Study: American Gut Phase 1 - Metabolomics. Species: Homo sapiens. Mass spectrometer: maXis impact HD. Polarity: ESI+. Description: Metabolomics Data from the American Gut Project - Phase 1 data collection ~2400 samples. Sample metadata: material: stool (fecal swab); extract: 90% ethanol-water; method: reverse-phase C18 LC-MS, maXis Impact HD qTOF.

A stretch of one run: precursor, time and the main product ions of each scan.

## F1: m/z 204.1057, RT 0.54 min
m/e	Int.
112.1143	6
116.9635	9
122.0674	10
130.0519	5
140.0682	5
149.0807	5
157.0764	5
158.0776	4
158.0993	5
158.1175	11
160.1199	7
160.9976	7
168.9594	4
187.0889	4
190.0559	6
192.0061	8
193.0245	5
204.1022	100

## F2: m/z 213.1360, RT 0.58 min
m/e	Int.
84.9598	6
89.0603	6
101.0599	5
124.0789	7
125.0714	7
127.0271	5
138.9625	6
140.0804	6
145.0492	5
151.0794	4
152.9859	7
153.1055	9
167.9192	6
175.0790	5
190.0910	6
190.8640	7
191.0413	5
195.0816	7
195.1012	7
195.1217	10
213.1349	100

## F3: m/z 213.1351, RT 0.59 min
m/e	Int.
117.0717	6
121.0760	6
123.0918	6
129.1069	7
143.9988	6
145.0195	7
148.0366	6
151.0767	8
152.0866	7
155.0248	7
166.0488	6
167.0702	7
168.1101	7
169.0528	5
177.0641	6
193.1286	7
195.0655	6
195.1235	11
196.1329	9
209.0591	6
211.0332	5
213.1344	100

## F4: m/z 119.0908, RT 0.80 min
m/e	Int.
118.0572	5
118.0866	100
119.1062	9

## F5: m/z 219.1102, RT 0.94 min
m/e	Int.
90.0545	37
116.9868	13
120.0485	16
125.9898	18
140.9174	15
149.0394	10
173.9865	11
182.0847	20
186.0888	17
190.0925	16
190.1246	16
194.9493	19
202.1088	15
204.8730	21
217.1030	99
219.1113	100

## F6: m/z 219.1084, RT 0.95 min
m/e	Int.
136.0817	20
136.9323	16
145.0648	14
196.9554	9
197.1034	14
202.1019	11
209.0699	13
217.1056	100
219.1094	57

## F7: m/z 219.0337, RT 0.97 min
m/e	Int.
90.0559	11
132.9603	10
173.0471	8
176.0919	7
177.0215	8
194.9559	10
204.9472	7
217.1048	100

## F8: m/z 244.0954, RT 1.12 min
m/e	Int.
119.0877	5
123.0523	12
124.0212	7
144.0632	6
155.9764	7
170.9442	6
174.9886	5
197.8639	6
201.9531	5
209.0038	7
211.0235	7
217.0901	5
236.8777	9
244.0958	100

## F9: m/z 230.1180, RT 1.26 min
m/e	Int.
112.8926	7
124.9920	4
137.0592	4
138.0583	3
170.0977	3
172.0777	11
183.0695	4
184.1335	4
200.0670	9
201.0452	3
201.1668	4
215.0937	26
216.0968	4
228.1038	3
230.1189	100

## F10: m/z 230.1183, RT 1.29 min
m/e	Int.
151.0385	5
154.0639	7
158.1219	3
169.0421	4
171.0899	5
172.0801	6
176.9708	5
182.0576	8
184.1007	4
186.0951	4
187.9613	4
199.0922	4
200.0745	28
212.1006	4
214.0438	4
214.0858	6
215.0962	53
215.1267	10
216.0957	5
230.1197	100

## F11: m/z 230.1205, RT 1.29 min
m/e	Int.
112.9457	3
135.0153	5
137.0601	3
144.9789	6
147.9521	3
154.9427	3
155.9736	3
172.0775	4
183.1160	3
184.1133	4
185.0203	3
187.9951	4
188.8624	3
194.0210	5
200.0734	5
202.2160	4
204.9911	4
215.0958	25
216.1029	4
217.1052	5
224.8958	3
230.1179	100

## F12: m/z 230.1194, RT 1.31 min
m/e	Int.
104.0609	6
182.0585	4
185.0576	4
186.0914	6
188.0511	5
189.1375	5
201.0773	5
214.0847	6
215.0920	19
216.0975	4
224.0074	5
230.1182	100

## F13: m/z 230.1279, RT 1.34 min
m/e	Int.
166.1200	16
168.1105	12
169.0908	10
172.0756	9
200.0694	22
201.0708	7
213.1826	9
214.0074	7
214.2023	8
215.0968	100
216.0955	15

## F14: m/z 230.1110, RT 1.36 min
m/e	Int.
96.9045	33
138.8988	25
184.1299	48
186.0892	24
187.9606	13
200.0713	100
201.0421	21
206.8965	16
209.1139	18
215.0929	63
216.0999	39
219.0518	26

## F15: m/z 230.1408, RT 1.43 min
m/e	Int.
86.0982	9
135.9458	8
166.1258	33
168.0842	10
168.1304	11
172.0719	6
181.9451	8
184.1340	43
185.1378	14
194.1260	18
198.9189	9
200.0740	23
202.9028	13
209.0738	12
213.0928	5
215.0953	30
230.1378	100

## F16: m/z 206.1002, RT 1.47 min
m/e	Int.
117.0745	6
118.0636	17
132.0828	8
134.9763	4
139.1216	4
144.0770	17
145.0831	6
146.0600	40
146.0931	8
149.0270	3
159.0909	19
160.0822	6
170.0599	11
176.9316	5
188.0712	100
189.0755	24

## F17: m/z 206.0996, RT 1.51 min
m/e	Int.
117.0717	4
118.0662	28
128.0595	3
130.0643	3
132.0837	9
138.1363	4
143.0756	10
144.0796	11
145.0612	3
146.0602	67
146.0978	4
147.0577	8
150.9127	3
159.0886	7
170.0601	4
178.9995	4
182.9816	5
187.1456	4
188.0710	100
189.0716	23
196.9053	4

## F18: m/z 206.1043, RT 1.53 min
m/e	Int.
105.8966	8
115.0603	7
118.0660	38
128.0631	5
143.0741	9
144.0828	29
146.0614	65
147.0631	7
159.0936	20
170.0573	5
183.9219	3
188.0711	100
189.0719	20
189.9629	4
190.0782	4

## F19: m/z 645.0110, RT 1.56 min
m/e	Int.
232.8973	33
286.9073	32
330.9835	32
366.9276	25
437.9764	37
466.1039	40
490.2057	29
517.6271	56
535.3059	29
573.1292	38
576.0657	51
602.0114	32
613.7022	40
645.0082	100

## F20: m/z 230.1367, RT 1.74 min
m/e	Int.
87.0988	5
111.0795	7
148.0396	7
163.9409	3
166.1233	21
184.1327	39
185.1435	12
186.9581	4
213.9688	5
217.0379	4
230.1397	100

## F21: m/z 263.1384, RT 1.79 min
m/e	Int.
108.1018	5
133.0505	4
151.0949	4
201.0840	3
203.0906	7
210.9133	5
216.0612	8
219.0715	5
234.9824	4
246.0268	5
252.9926	4
261.0968	9
261.1329	100

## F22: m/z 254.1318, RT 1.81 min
m/e	Int.
89.0602	78
103.0399	54
104.0445	4
107.0683	8
112.0802	6
121.0871	18
131.0674	21
133.0846	80
134.0865	8
147.0634	16
163.0997	8
175.0972	8
177.1108	8
206.8859	4
207.1202	35
208.1143	4
221.1349	5
235.0569	4
235.1234	11
235.7666	8
236.1074	6
239.1489	100

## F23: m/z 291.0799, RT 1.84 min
m/e	Int.
116.0682	7
136.0663	6
155.0212	7
164.0326	7
169.1271	7
177.0422	9
179.0386	5
189.0470	11
191.9740	9
192.0269	8
202.0827	6
215.0767	7
221.0557	8
231.0849	12
233.9188	7
234.0592	7
249.8815	7
259.1454	7
271.0893	8
271.7095	9
289.0932	100
291.0830	40

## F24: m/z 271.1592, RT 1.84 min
m/e	Int.
87.0409	3
89.0606	22
103.0399	30
104.0390	3
116.0724	3
119.0721	6
121.0872	22
131.0735	3
133.0877	11
147.0659	18
151.0966	3
152.9341	3
177.1130	9
191.0964	5
207.1230	35
208.1242	5
214.1570	4
235.1188	19
253.1293	100
254.1315	11
258.1261	4
265.0991	3

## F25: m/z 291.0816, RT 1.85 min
m/e	Int.
151.0766	7
159.0441	11
178.1336	6
185.1003	6
189.0914	7
202.9218	8
204.8909	7
217.1134	6
221.0642	6
224.9283	8
231.0719	8
248.0211	6
251.0903	8
261.0868	6
262.0832	6
264.1000	6
268.0506	9
274.0735	7
285.9485	6
289.0902	100
289.1288	11
291.0810	91

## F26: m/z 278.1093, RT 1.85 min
m/e	Int.
114.0638	9
117.0573	9
137.0048	6
161.0929	12
175.0298	6
177.0627	6
179.2128	6
188.9946	12
197.0847	7
232.0954	9
232.1446	6
254.9221	12
276.1161	100
278.1122	28

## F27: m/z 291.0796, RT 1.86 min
m/e	Int.
84.0847	10
133.0135	11
133.1031	6
139.9931	5
147.0808	4
149.0591	4
150.0606	4
160.9870	4
163.0268	4
166.0869	4
195.0549	4
207.0529	6
216.0625	5
221.0706	6
223.0308	5
227.1223	5
231.0790	4
248.0910	4
249.0432	4
263.9070	5
266.9540	4
289.0887	100

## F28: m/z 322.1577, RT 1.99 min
m/e	Int.
103.0436	2
130.8893	2
139.1109	2
140.0362	2
153.0199	2
161.1078	3
171.1399	2
187.9207	2
208.0683	2
226.0877	2
233.0669	2
241.1089	2
260.0812	2
302.9996	2
303.0911	2
303.1433	100
304.1447	19
305.1519	3
317.1007	3
320.1130	2
320.2044	2
322.1570	19

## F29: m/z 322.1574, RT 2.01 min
m/e	Int.
82.0672	2
149.0415	2
164.0694	3
176.1107	3
188.9797	2
236.9068	4
238.8803	3
254.0707	2
274.0950	2
274.9234	3
275.1400	3
279.9226	3
296.9299	2
300.9041	3
303.0709	4
303.1423	100
304.1413	24
305.1423	5
320.1123	4
320.1559	4
320.1825	5
322.1571	46

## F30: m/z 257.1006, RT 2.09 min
m/e	Int.
108.0473	6
117.0793	9
122.0542	8
133.0852	7
143.0015	7
197.1483	5
201.0593	6
216.1706	15
223.0689	8
225.0863	8
239.1515	26
240.1515	9
257.1014	100

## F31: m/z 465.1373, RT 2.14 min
m/e	Int.
81.0346	9
89.0600	7
127.0354	8
195.0570	6
198.0640	9
210.0839	7
223.0683	8
227.0941	11
243.1236	7
255.1358	7
259.1237	7
267.0732	7
287.1426	8
306.0879	6
325.0444	7
345.1522	7
359.1949	12
369.0313	7
386.0146	9
404.1596	10
462.2410	13
465.1411	100

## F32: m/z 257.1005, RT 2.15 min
m/e	Int.
133.0850	8
136.0732	8
143.0451	9
144.0647	17
151.0956	6
153.1271	9
161.8858	10
163.1010	10
201.1066	7
214.9355	8
223.1293	11
228.0778	6
228.1014	13
231.1540	10
232.9745	10
239.1607	15
250.9459	9
257.0993	100

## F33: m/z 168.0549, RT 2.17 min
m/e	Int.
80.9466	4
100.9913	3
121.0766	6
125.9847	4
126.0441	11
137.0061	4
139.0506	18
139.9829	5
147.0347	6
148.0585	11
151.0639	6
151.0968	8
153.1079	3
159.0311	4
168.0560	100

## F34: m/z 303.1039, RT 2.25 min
m/e	Int.
85.0829	10
129.1045	11
140.9206	11
143.0826	15
144.1036	21
158.1181	11
176.0549	11
176.0689	11
177.0765	12
179.0716	10
192.1117	15
205.0993	13
215.0289	16
218.9973	10
256.1791	11
256.2821	12
264.1422	12
268.0162	11
284.1375	13
299.1785	13
301.1261	19
303.1035	100

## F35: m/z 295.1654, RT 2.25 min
m/e	Int.
89.0596	7
113.0220	5
117.9925	7
133.0807	7
136.0775	14
141.1033	6
148.0695	5
151.0639	6
161.0702	6
182.1307	11
194.1307	7
195.1130	7
206.1213	5
213.0253	6
222.0156	6
223.0350	8
234.9695	6
250.1995	8
253.0359	5
272.9973	6
276.0945	7
295.1686	100

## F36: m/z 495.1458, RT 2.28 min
m/e	Int.
159.0906	5
198.0356	5
225.9707	5
239.0880	6
295.1917	4
313.0366	5
341.0430	7
345.8215	6
359.1297	4
368.1129	5
375.1945	6
375.2155	6
377.1978	5
379.1874	5
394.2263	7
396.2502	8
415.2432	5
427.9930	5
459.0410	6
460.1740	5
493.1182	10
495.1502	100

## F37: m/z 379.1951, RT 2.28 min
m/e	Int.
166.0580	9
166.0949	15
203.9838	10
205.0392	9
218.0909	11
237.1187	8
247.9337	10
248.1302	9
260.0840	9
276.0490	9
303.1416	16
304.1260	9
305.1517	10
319.0446	9
321.9951	12
323.9507	14
327.1330	11
361.1397	16
372.1285	10
377.1437	74
377.3423	8
379.2002	100

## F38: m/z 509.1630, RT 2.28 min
m/e	Int.
112.0357	5
184.0779	5
239.0850	6
243.0885	4
258.0419	6
285.0383	5
311.1649	5
327.2047	7
333.1641	8
351.0935	7
388.9057	8
404.2001	7
411.8260	6
450.4907	7
479.1718	5
489.1065	4
494.2129	4
506.1073	5
506.2133	4
507.2029	4
507.2386	4
509.1658	100

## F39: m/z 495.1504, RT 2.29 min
m/e	Int.
79.0532	5
107.0888	7
159.1095	4
187.0861	5
263.9948	4
290.0906	5
296.1984	5
334.1774	4
340.1725	4
342.9729	4
346.0876	5
346.8459	4
347.1579	7
361.1197	4
376.2057	5
412.1436	4
421.1732	4
466.1843	4
492.2337	5
493.0586	6
493.2361	10
495.1500	100

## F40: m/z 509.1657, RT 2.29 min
m/e	Int.
122.0687	4
133.0873	5
164.1292	4
177.1093	4
195.0613	5
240.0887	5
243.1196	6
253.0559	7
263.0268	4
269.1177	5
270.1012	4
271.1512	5
283.1757	5
316.9865	5
324.1275	4
350.1857	5
379.2001	5
387.2053	5
429.1742	5
432.4700	4
476.2802	4
509.1659	100

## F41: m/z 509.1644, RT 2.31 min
m/e	Int.
112.1134	8
132.0824	9
136.0972	9
143.0378	12
145.0512	8
151.0486	9
158.1176	11
162.0587	8
175.0095	8
212.0317	8
239.0929	16
307.1269	8
327.1419	10
351.9241	10
375.0865	9
375.1626	11
387.1245	11
391.1970	14
424.9753	9
489.1957	13
491.8035	10
509.1658	100

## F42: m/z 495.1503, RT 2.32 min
m/e	Int.
117.0679	4
125.0020	4
153.0934	4
195.0640	5
199.0942	3
214.9882	4
238.0832	4
353.1167	4
375.1981	17
382.9084	4
407.6968	5
409.0918	5
415.1937	3
422.0385	4
424.7833	5
429.8207	5
447.0664	5
450.9328	4
464.2480	4
479.2367	5
493.1277	6
495.1487	100

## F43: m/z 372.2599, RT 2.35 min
m/e	Int.
89.0591	10
95.0822	6
123.0414	6
131.0722	6
133.0882	25
144.0837	6
177.1157	8
183.0862	8
190.0255	6
203.0690	6
203.9861	6
293.0364	6
319.8864	6
327.2041	62
328.2044	14
337.1494	8
338.9962	6
348.9996	13
351.1572	7
360.3112	8
370.1632	8
372.2623	100

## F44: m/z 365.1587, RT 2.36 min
m/e	Int.
305.1573	9
306.1588	1
363.1631	100
365.1603	11

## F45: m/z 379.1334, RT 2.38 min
m/e	Int.
79.0251	3
110.0983	4
129.1032	3
145.0191	3
153.1845	3
155.0005	4
159.0338	3
190.0830	3
201.1025	4
207.0507	7
249.0428	3
261.0395	3
270.8395	5
292.0583	4
293.0581	3
295.1123	7
308.0231	3
319.1415	10
320.1358	5
335.1470	4
377.1438	100
379.1328	66

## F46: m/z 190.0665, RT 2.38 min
m/e	Int.
89.0632	6
114.0766	7
139.0539	18
145.0187	7
146.0437	5
147.0369	7
148.0585	6
152.0630	7
154.9673	6
161.0674	13
169.0507	4
190.0677	100

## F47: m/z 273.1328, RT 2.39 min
m/e	Int.
87.0442	6
110.0736	7
123.0559	7
127.0748	5
138.0558	5
152.0594	7
156.0804	6
158.0254	7
166.0858	5
168.9238	5
183.0690	4
195.0454	4
198.1228	4
210.1503	5
212.0678	5
214.0843	6
227.9848	7
230.1155	5
236.0364	6
255.0766	5
256.0980	4
273.1288	100

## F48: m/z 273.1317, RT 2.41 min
m/e	Int.
123.1181	7
128.0716	10
170.0026	7
173.9834	5
188.0188	8
214.1174	8
225.9622	9
238.1070	7
256.1031	8
257.0762	5
269.0327	9
273.1310	100

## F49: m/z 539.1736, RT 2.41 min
m/e	Int.
244.0909	5
262.1569	5
277.0939	11
294.0583	4
300.0739	5
308.1878	4
327.0521	5
331.1342	4
333.1913	4
363.1183	6
375.1982	7
419.2313	5
437.2372	6
439.2404	6
459.2216	6
475.1212	6
507.0230	5
536.2137	6
537.1533	8
537.1965	8
537.2845	5
539.1737	100

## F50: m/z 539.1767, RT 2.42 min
m/e	Int.
130.0522	4
156.9915	4
177.0547	8
224.0913	4
231.0510	5
239.0946	7
256.9030	3
285.1327	3
289.0698	3
293.1161	4
310.0955	4
328.1179	4
357.1383	4
388.9814	4
419.2281	11
420.2263	5
459.2418	4
472.1812	4
478.9722	5
526.2554	4
537.1924	11
539.1766	100

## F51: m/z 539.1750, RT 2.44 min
m/e	Int.
89.0601	5
97.0673	3
142.0506	3
230.1398	3
245.1314	3
288.1522	4
311.1005	3
353.0380	3
381.0068	3
419.2283	12
420.2302	3
434.1075	3
437.2341	4
438.1019	4
439.2395	10
457.1215	3
508.4138	5
525.2026	3
536.2281	4
537.1631	4
537.2801	4
539.1771	100

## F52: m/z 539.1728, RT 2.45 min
m/e	Int.
147.0602	5
217.0749	4
236.1192	6
251.0930	5
283.1789	5
313.0699	4
338.0504	4
347.0581	4
400.2076	5
408.9639	4
410.0922	5
435.0013	4
438.2439	5
439.2523	4
460.3091	4
512.2488	5
521.0502	7
523.2341	4
535.8536	4
536.1694	4
537.2064	10
539.1768	100

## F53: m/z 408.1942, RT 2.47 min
m/e	Int.
89.0610	3
114.0555	3
192.0982	3
196.1154	3
200.1122	3
217.1139	3
229.0220	3
243.0438	3
272.0825	2
279.9959	3
294.1161	3
305.1602	3
330.7224	3
331.1919	3
332.1587	3
363.1661	10
364.1671	3
367.1910	3
400.0234	3
406.1788	3
406.2285	3
408.1913	100

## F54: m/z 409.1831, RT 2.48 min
m/e	Int.
207.0531	1
275.1144	1
363.1592	3
407.0784	1
407.1886	100
409.1835	46

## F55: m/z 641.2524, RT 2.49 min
m/e	Int.
89.0610	21
133.0868	30
134.0909	1
135.0953	1
156.0116	6
158.0129	2
177.1136	9
221.1440	3
239.1507	2
265.1644	1
271.0310	16
272.0347	2
273.0279	1
317.1310	1
327.2096	1
371.2272	100
372.2290	16
373.2294	2

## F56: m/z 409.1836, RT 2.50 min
m/e	Int.
349.1841	10
407.1890	100
409.1852	27

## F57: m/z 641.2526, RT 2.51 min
m/e	Int.
89.0597	18
133.0874	26
155.8427	1
156.0121	11
157.0099	2
158.0158	1
177.1132	10
221.1349	2
265.1631	2
271.0316	12
272.0360	5
283.1783	3
307.0911	1
309.1552	1
327.2032	1
351.0929	1
368.4494	1
370.0878	2
371.2278	100
372.2317	15
373.1254	2
373.2364	2

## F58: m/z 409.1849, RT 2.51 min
m/e	Int.
349.1838	12
350.1862	2
407.1894	100
409.1875	13

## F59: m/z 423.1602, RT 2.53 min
m/e	Int.
117.9978	3
130.0992	3
145.0721	3
159.0314	2
207.0542	5
208.0671	3
212.9869	3
221.0673	4
222.0978	3
241.0714	3
251.0819	3
251.8479	3
262.0787	4
265.0469	3
321.1203	3
363.1649	14
364.1663	5
380.1088	4
405.0949	4
415.8510	3
421.1668	100
423.1564	78

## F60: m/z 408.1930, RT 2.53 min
m/e	Int.
349.1834	58
350.1853	6
408.1924	100

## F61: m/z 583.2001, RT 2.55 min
m/e	Int.
129.0696	3
133.1016	4
136.0802	4
174.0214	6
233.9904	4
239.1248	4
251.0147	4
271.0350	5
272.0375	4
312.1353	4
313.9870	4
355.1424	6
372.0693	4
410.0687	4
432.1279	5
450.7783	4
463.2659	10
464.2580	4
482.2665	4
483.2814	6
567.2759	8
583.2025	100

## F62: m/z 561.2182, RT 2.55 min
m/e	Int.
151.1042	14
170.1060	10
199.9343	9
215.1341	10
239.0721	10
243.1272	8
250.1151	12
271.1020	13
293.0111	50
390.0316	9
419.2209	8
421.4974	14
430.2027	12
431.1041	10
464.0642	8
479.1408	11
479.3085	8
481.2637	100
482.2712	19
495.3102	10
501.0853	9
559.2087	12

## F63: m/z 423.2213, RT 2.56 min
m/e	Int.
130.0607	6
144.0535	4
168.0931	5
194.0606	7
203.0547	5
206.9617	4
217.0964	4
233.0736	4
247.1070	5
253.1552	5
277.0969	6
297.7756	6
305.1277	4
309.1074	6
311.0045	4
345.1588	4
363.1602	16
391.1948	4
392.1398	5
403.1647	4
421.1704	100
423.2180	53
